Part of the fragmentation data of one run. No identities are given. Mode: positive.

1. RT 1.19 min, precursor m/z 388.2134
230.1402 100
355.1878 24
307.1676 23
212.1282 14
164.1089 9
248.1504 8
373.1994 8
116.0707 7
242.1019 5
194.1191 5
128.1097 5
229.1561 4
231.1441 4
184.1003 3

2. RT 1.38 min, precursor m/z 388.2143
230.1396 100
355.1879 18
307.1662 18
212.1304 12
116.0704 8
373.2002 7
248.1495 6
164.1086 6
216.1252 6
229.1546 5
231.1434 5
309.1827 4
184.0981 3
308.1698 3

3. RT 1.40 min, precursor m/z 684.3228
438.2250 100
468.2373 44
277.1926 42
450.2259 25
439.2318 23
305.1892 22
325.1398 18
366.1417 16
307.2038 15
469.2399 13
504.2565 13
194.1171 13
164.1083 10
365.1380 9

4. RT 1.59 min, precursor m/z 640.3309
394.2364 100
277.1925 78
424.2461 47
395.2399 31
305.1875 29
307.2026 19
230.1438 16
406.2369 15
278.1964 13
622.3269 12
196.1343 12
164.1080 10
194.1210 10
199.1800 10

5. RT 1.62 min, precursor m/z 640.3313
394.2356 100
277.1932 67
424.2464 38
305.1863 28
307.2034 21
406.2365 17
196.1365 16
230.1402 16
395.2406 15
164.1081 15
335.2032 10
199.1840 10
279.2061 10
392.1968 9

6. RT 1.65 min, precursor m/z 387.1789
230.1396 100
192.0670 31
243.1362 22
197.1298 18
212.1299 18
132.1042 17
321.1457 17
307.1676 16
164.1089 15
355.1859 14
97.0278 11
86.0963 10
210.1141 10
194.1206 8

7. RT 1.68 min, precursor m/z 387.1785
230.1405 100
192.0671 42
307.1649 25
243.1338 23
212.1299 21
197.1293 18
132.1052 17
97.0295 16
164.1086 16
355.1850 16
164.0692 11
248.1491 10
144.1034 10
98.0991 8

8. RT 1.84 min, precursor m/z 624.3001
622.0320 100
540.0091 10
558.0187 4
477.9916 3

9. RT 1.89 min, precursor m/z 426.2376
181.0982 100
153.1037 67
125.1088 64
183.1124 24
155.1178 10
182.1012 9
154.1081 7
169.1338 6
105.0338 6
133.0622 5
230.1373 5
86.0979 4
215.0220 4
343.1524 4

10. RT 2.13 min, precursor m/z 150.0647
105.0360 100
95.0513 23
77.0409 18
106.0382 5
96.0541 4

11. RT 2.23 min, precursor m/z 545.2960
337.1069 100
338.1110 17
233.0810 15
300.1566 7
229.1202 6
246.1452 6
86.0984 4
545.3019 3
133.0624 3
272.1584 2
385.2456 2

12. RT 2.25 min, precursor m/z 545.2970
337.1064 100
338.1106 16
233.0796 13
229.1204 7
300.1602 6
246.1463 6
86.0972 4
133.0624 4
385.2482 4
229.1557 3
545.2919 3
187.0746 3
234.0823 3
337.0431 3

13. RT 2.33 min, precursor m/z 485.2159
147.0777 100
201.1235 55
130.0517 45
229.1195 33
86.0975 33
164.1084 16
258.1357 13
260.1654 12
371.1600 10
149.0596 10
183.1165 10
431.1835 10
164.0459 10
180.1043 8

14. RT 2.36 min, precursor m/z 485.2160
147.0780 100
86.0967 51
130.0499 44
201.1260 40
229.1179 36
258.1357 19
260.1620 13
164.1092 12
110.0714 9
183.1131 9
409.0554 9
84.0471 8
432.1848 7
342.2029 6

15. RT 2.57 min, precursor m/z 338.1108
338.1105 100
110.0716 52
180.0786 35
86.0972 22
150.9917 21
128.1071 15

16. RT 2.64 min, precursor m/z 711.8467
588.7988 100
302.1376 82
589.3002 67
603.8030 49
604.3058 43
436.1750 23
227.1053 22
589.8019 20
129.1036 18
500.2396 18
621.8118 17
303.1402 16
216.1256 15
613.3083 15

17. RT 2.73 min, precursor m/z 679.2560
365.1385 100
337.1085 53
366.1409 19
338.1121 10
367.1439 4

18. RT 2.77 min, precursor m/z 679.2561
365.1384 100
337.1077 52
366.1411 23
338.1118 11
497.1733 10
269.1653 5
498.1731 3
367.1441 2

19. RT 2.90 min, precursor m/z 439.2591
152.0721 100
265.1575 46
237.1623 24
439.2589 19
154.0870 9
153.0752 8
266.1602 7
238.1652 6
255.1365 5
267.1714 5
181.0982 4
84.0814 4
194.1203 3
399.0864 3

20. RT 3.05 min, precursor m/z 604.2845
357.1840 100
405.2064 27
120.0824 23
358.1882 22
387.1948 21
279.1732 18
423.2154 18
230.1203 18
369.1852 12
198.0929 12
264.1255 10
567.2604 7
210.1145 7
228.1034 7

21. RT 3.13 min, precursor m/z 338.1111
338.1121 100
134.0997 57
105.0359 43
149.0143 29
235.0820 27
144.1007 25

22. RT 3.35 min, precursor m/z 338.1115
143.1201 100
120.0820 81
86.0986 66
338.1097 23
166.0884 21
144.1197 16
110.0728 13
105.0355 12
121.0841 9
171.1140 8
215.0251 8
91.0550 7
121.0634 6
132.0827 6

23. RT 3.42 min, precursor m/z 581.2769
267.1592 100
268.1632 15
337.1072 11
317.0736 2

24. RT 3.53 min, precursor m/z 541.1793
263.0829 100
245.0715 64
541.1783 41
227.0618 18
213.1266 16
371.0872 11
389.0971 9
522.2569 9
351.1824 7
230.1426 7
86.0972 7
246.0736 7
337.1078 7
419.1478 6

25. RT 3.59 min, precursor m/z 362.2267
163.0773 100
105.0359 80
184.0439 21
164.0802 12
174.1021 7
133.0863 7
156.0816 6
138.0376 6
149.0259 6
89.0617 5
73.0322 5
106.0373 5
95.0504 4
185.0475 4

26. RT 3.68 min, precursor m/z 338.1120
338.1136 100
215.0272 59
197.0163 34
105.0354 34
179.0060 32
285.0637 30
86.0987 25
154.9349 21
121.0639 21
160.9931 18
267.0590 18
84.0830 17
143.1197 16

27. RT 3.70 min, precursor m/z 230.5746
105.0356 100
215.0254 76
197.0148 50
149.0618 49
179.0041 34
160.9936 11
77.0409 10
95.0502 10
106.0393 10
163.0307 6
216.0278 6
150.0648 6
198.0168 5
100.9927 3

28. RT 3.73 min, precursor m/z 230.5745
105.0355 100
215.0256 65
149.0616 60
197.0156 32
179.0037 26
95.0512 13
106.0373 11
160.9938 9
150.0643 6
77.0404 6
216.0309 5
163.0309 3
198.0169 3

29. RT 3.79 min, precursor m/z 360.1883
163.0780 100
105.0351 87
202.1115 23
156.0829 18
164.0807 9
168.0829 7
141.1052 6
174.0938 5
285.0691 5
183.0957 5
129.0717 5
145.1058 4
200.1268 4
184.0988 4

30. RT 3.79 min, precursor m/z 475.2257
229.0997 100
184.0780 87
472.2624 32
183.0946 26
230.0994 22
472.7670 17
233.0784 13
185.0811 13
188.0730 13
130.0671 12
267.1218 10
473.2607 10
257.0913 9
267.1602 8

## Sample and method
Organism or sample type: Homo sapiens
Mass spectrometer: maXis
Preparation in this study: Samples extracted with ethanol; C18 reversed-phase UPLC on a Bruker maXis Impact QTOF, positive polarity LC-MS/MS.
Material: feces
Clinical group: healthy late preterm infant
Method: C18 RP-UPLC maXis Impact positive mode
Repository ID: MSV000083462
